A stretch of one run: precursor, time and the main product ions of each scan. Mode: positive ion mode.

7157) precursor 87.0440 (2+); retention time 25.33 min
53.039 19
58.065 17
59.049 150
59.061 99
60.045 15
69.034 50
70.065 999
87.044 796
91.621 17
91.623 19

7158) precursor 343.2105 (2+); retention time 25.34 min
57.070 119
74.060 51
86.060 113
111.008 49
139.003 999
157.013 924
176.092 43
221.124 63
246.119 73
263.146 238

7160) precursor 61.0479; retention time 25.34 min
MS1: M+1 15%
61.042 167
61.048 999

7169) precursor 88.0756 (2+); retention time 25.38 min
60.045 28
70.065 257
71.049 12
71.069 11
72.998 34
88.076 999

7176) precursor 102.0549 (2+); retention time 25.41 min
56.050 999
57.070 93
58.065 28
58.074 109
60.045 127
60.081 115
74.060 52
84.044 298
84.081 33
102.055 208

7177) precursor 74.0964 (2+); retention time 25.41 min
56.050 183
57.034 221
74.096 999

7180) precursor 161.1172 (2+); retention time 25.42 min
57.070 192
60.045 42
72.081 231
87.044 999
105.070 164
119.019 234
119.086 242
119.968 83
133.065 555
133.101 135

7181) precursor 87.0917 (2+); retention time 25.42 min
53.039 8
59.049 81
59.061 46
60.045 8
69.034 24
70.065 653
87.092 999
91.621 8
91.623 12

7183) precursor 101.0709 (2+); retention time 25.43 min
53.003 62
55.055 282
56.050 37
57.070 999
59.049 68
59.061 214
60.045 41
72.081 20
83.049 15
101.071 46

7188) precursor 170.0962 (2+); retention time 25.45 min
92.049 83
93.057 86
111.092 41
124.087 25
170.096 999

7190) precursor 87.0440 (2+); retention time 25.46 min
53.003 11
53.039 18
58.065 11
59.049 151
59.061 80
60.045 13
69.034 52
70.065 999
87.044 684
91.623 34

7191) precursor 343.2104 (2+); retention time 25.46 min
57.070 141
74.060 177
86.060 332
98.060 85
139.003 999
157.013 947
176.092 167
221.124 156
246.119 232
263.146 766

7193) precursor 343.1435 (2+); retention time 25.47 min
57.070 139
74.060 201
86.060 352
98.060 101
139.003 999
157.013 957
176.092 208
221.124 177
246.119 260
263.146 899

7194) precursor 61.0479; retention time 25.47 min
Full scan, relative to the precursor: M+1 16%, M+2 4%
61.042 175
61.048 999

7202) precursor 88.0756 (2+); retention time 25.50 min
56.050 9
60.045 32
70.065 276
71.049 11
71.068 9
72.998 40
88.076 999

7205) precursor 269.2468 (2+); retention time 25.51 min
57.070 300
69.070 237
81.070 158
83.085 200
95.085 148
111.008 211
121.101 160
135.117 160
139.003 999
157.013 401

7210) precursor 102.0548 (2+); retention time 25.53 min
55.055 19
56.050 999
57.070 98
58.074 128
60.045 161
60.081 126
74.060 61
84.044 292
84.081 23
102.055 206

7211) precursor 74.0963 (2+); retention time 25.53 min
56.050 168
57.034 212
74.096 999

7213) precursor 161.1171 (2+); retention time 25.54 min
57.070 67
72.081 260
84.081 62
87.044 999
105.070 258
119.019 350
119.085 195
119.968 146
133.065 624
133.101 197

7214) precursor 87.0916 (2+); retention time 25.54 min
53.039 8
59.049 51
59.061 58
69.033 19
70.065 591
87.092 999
91.623 9

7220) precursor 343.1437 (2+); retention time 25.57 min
74.060 221
86.060 385
98.060 105
139.003 440
157.013 452
158.081 85
176.092 220
221.124 195
246.119 255
263.146 999

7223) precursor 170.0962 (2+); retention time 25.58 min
92.049 76
93.057 85
110.068 8
111.092 38
124.006 11
124.087 26
170.096 999

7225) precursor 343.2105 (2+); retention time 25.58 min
74.060 208
86.060 410
98.060 122
110.060 90
139.003 411
157.013 405
176.092 209
221.124 193
246.120 291
263.146 999

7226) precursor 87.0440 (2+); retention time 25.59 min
53.039 18
59.049 116
59.061 96
69.034 28
70.065 999
87.044 649

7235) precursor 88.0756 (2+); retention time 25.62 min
56.050 10
60.045 31
70.065 255
71.049 13
71.069 12
72.998 30
88.076 999

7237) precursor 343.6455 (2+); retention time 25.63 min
74.060 214
86.060 363
98.060 105
139.003 211
157.013 260
176.092 292
221.124 121
246.120 188
263.146 999
264.150 137

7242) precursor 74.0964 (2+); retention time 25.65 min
56.050 194
57.034 208
74.096 999

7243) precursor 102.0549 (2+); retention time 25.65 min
55.055 18
56.050 999
57.070 97
58.074 111
60.045 127
60.081 109
74.060 67
84.044 291
84.081 26
102.055 228

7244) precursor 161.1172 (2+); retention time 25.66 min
57.070 72
72.081 213
81.070 66
84.081 79
87.044 999
105.070 288
119.019 227
119.086 241
133.065 677
133.101 193

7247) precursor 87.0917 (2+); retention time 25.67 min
53.039 8
58.065 5
59.049 57
59.061 50
60.045 7
69.034 27
70.065 521
87.092 999
91.621 21
91.624 17

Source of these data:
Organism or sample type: Mus musculus
MS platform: Thermo Exactive Plus Orbitrap
Sample: genotype: wild type; material: bone marrow-derived macrophages; treatment: medium control (no LPS, complete medium); time: 9 h; method: HILIC, positive mode; chromatography: HILIC; XBridge BEH Amide (150 x 2.1mm, 2.5um)
Dataset: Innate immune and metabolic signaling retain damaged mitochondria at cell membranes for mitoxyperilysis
